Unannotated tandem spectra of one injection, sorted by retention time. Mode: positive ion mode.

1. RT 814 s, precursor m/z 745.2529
strong (>30%): 609.2834 541.2574 142.9386
medium (5-30%): 489.3337 461.2991
weak (<5%): 677.2669 514.3962 477.2977 438.3130 287.8656 200.9529 197.0191 175.9776 158.9651 118.9427 76.1001

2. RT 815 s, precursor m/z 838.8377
strong (>30%): 226.9515 158.9642 90.9772
medium (5-30%): 430.9139 362.9263
weak (<5%): 498.8987 294.9382

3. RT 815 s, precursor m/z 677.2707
strong (>30%): 609.2833 541.2574 142.9386
medium (5-30%): 489.3328 461.2993 438.3086
weak (<5%): 477.2939 303.2670 206.9974 200.9521 197.0182 195.0398 181.0227 132.9866 125.9362

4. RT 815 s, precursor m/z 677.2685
strong (>30%): 609.2837 541.2570 142.9387
medium (5-30%): 489.3348 461.2997 438.3086
weak (<5%): 628.1265 477.2970 303.2658 200.9529 197.0197 181.0235 164.9205 147.8268 137.0141 121.1018 90.9769 75.0808

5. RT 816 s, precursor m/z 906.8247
strong (>30%): 226.9515 158.9642 90.9772
medium (5-30%): 430.9142 362.9259
weak (<5%): 777.5465 694.6442 498.9037 358.9283 342.7356 294.9398 180.1528 78.0553

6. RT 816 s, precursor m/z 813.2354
strong (>30%): 609.2843 541.2574 142.9386
medium (5-30%): 745.2601 677.2630 489.3312 461.2989
weak (<5%): 576.0487 458.7378 438.3138 226.9519 158.9651 90.9771

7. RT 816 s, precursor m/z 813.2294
strong (>30%): 609.2840 541.2571 142.9386
medium (5-30%): 745.2600 677.2632 461.3051 438.3116 226.9528
weak (<5%): 477.2946 382.9861 305.9077 231.8849 164.9217 158.9638 106.0991 101.9854

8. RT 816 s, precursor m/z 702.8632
strong (>30%): 226.9515 158.9641 90.9772
medium (5-30%): 362.9263
weak (<5%): 430.9136 294.9389

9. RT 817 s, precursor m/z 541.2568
strong (>30%): 541.2570
medium (5-30%): 477.2958 461.3006 438.3107 303.2659 200.9530 197.0183 181.0236 125.9359
weak (<5%): 459.2795 446.2790 384.1603 336.9284 260.9801 210.7537 195.1754 195.0401 169.0624 166.8999 158.0337 123.8345

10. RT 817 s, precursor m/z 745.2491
strong (>30%): 609.2839 541.2572 142.9387
medium (5-30%): 489.3312 461.3004
weak (<5%): 472.7513 457.5588 438.3115 416.3285 243.1073 165.9908 125.9362

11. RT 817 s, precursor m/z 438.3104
strong (>30%): 438.3104
medium (5-30%): 303.2658 158.0339
weak (<5%): 410.3133 367.2250 199.0731 160.0504

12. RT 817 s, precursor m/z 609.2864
strong (>30%): 609.2829 541.2573 142.9387
medium (5-30%): 461.2987 438.3118 200.9521
weak (<5%): 489.3349 477.2929 303.2665 211.0090 197.0194 181.0237 125.9364 116.9398 93.0708

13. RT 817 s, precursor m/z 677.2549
strong (>30%): 609.2834 541.2570 142.9386
medium (5-30%): 477.2951 461.2986 438.3102
weak (<5%): 489.3376 375.7579 365.6906 303.2647 217.2036 200.9527 197.0191 195.0403 181.0238 125.9360

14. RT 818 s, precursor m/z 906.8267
strong (>30%): 226.9515 158.9642
medium (5-30%): 430.9137 362.9257 90.9771
weak (<5%): 516.4828 498.9027 435.3280 379.0757 294.9388 253.3093

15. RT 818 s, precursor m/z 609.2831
strong (>30%): 609.2824 541.2570 142.9386
medium (5-30%): 461.3010 438.3067 200.9528
weak (<5%): 489.3343 477.2954 402.2572 308.8490 303.2659 203.7613 197.0183 195.0397 181.0240 143.0854 125.9360 121.1009 101.1034 97.8993 80.9292

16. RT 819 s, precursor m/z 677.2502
strong (>30%): 609.2833 541.2572 142.9386
medium (5-30%): 461.2981 438.3099
weak (<5%): 528.9273 489.3389 336.9265 200.9538 186.9227 181.0240 86.8918 83.0494

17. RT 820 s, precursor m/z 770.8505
strong (>30%): 226.9516 158.9641 90.9772
medium (5-30%): 430.9135 362.9262
weak (<5%): 294.9388

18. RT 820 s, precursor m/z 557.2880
strong (>30%): 557.2887
medium (5-30%): 493.3265 454.3426 226.9518 216.9233 209.0552 158.9645 126.9442 125.9360 90.9773 80.9487
weak (<5%): 502.3501 478.3055 477.3336 453.3353 449.3376 305.2832 288.0128 217.0808 211.0343 195.0396 172.0503

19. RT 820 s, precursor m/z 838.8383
strong (>30%): 226.9516 158.9642 90.9772
medium (5-30%): 430.9135 362.9264
weak (<5%): 498.8982 294.9392

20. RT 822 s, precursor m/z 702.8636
strong (>30%): 226.9515 158.9641 90.9772
medium (5-30%): 362.9263
weak (<5%): 430.9134 294.9384

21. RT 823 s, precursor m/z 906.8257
strong (>30%): 226.9515 158.9641
medium (5-30%): 430.9141 362.9265 90.9771
weak (<5%): 852.3944 533.3580 498.9004 362.9731 294.9396 138.1778

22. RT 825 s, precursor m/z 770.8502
strong (>30%): 226.9516 158.9642 90.9772
medium (5-30%): 430.9142 362.9265
weak (<5%): 294.9380

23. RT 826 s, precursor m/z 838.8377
strong (>30%): 226.9515 158.9641 90.9772
medium (5-30%): 430.9135 362.9265
weak (<5%): 498.8985 294.9387

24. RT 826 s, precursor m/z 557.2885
strong (>30%): 557.2888
medium (5-30%): 493.3288 454.3420 226.9521 216.9227 209.0551 126.9436 125.9361 90.9773 80.9484
weak (<5%): 551.3173 477.3330 449.3364 381.8221 305.2822 302.8248 297.7676 211.0345 195.0402 194.0326 172.0491 158.9646

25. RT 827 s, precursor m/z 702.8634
strong (>30%): 226.9515 158.9641 90.9772
medium (5-30%): 362.9262
weak (<5%): 430.9139 294.9389 164.9205

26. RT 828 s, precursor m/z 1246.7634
strong (>30%): 226.9517 158.9640
medium (5-30%): 818.0549 566.8853 546.1594 449.4365 430.9139 362.9277 90.9772
weak (<5%): 524.9557 95.9938 91.9509

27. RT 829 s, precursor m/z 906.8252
strong (>30%): 226.9515 158.9640 90.9772
medium (5-30%): 430.9131 362.9260
weak (<5%): 498.9008 357.0905 300.8954 294.9396 232.9073 164.9208

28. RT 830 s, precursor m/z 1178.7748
strong (>30%): 226.9514 158.9638
medium (5-30%): 498.8990 430.9124 362.9268 226.9290 90.9770
weak (<5%): 892.4416 775.5674 300.8945 294.9426 196.1509 164.9205 79.0944

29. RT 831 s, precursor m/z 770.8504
strong (>30%): 226.9515 158.9641 90.9772
medium (5-30%): 430.9135 362.9263 232.9079 164.9206
weak (<5%): 294.9393

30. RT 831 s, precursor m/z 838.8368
strong (>30%): 226.9514 158.9641
medium (5-30%): 430.9136 362.9260 232.9079 164.9204 90.9771
weak (<5%): 498.8983 300.8950 294.9385

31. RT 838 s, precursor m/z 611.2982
strong (>30%): 611.3003 142.9386
medium (5-30%): 543.2706 308.1537 239.9095 144.9344 135.0029
weak (<5%): 350.6762 104.0112

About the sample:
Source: Stachytarpheta cayennensis
Mass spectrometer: Q Exactive
Preparation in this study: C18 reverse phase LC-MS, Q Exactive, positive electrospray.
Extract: methanol-water (4:1)
Latitude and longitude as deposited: 21.64 N, 158.07 W
Method: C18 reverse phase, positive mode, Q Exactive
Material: plant
Study: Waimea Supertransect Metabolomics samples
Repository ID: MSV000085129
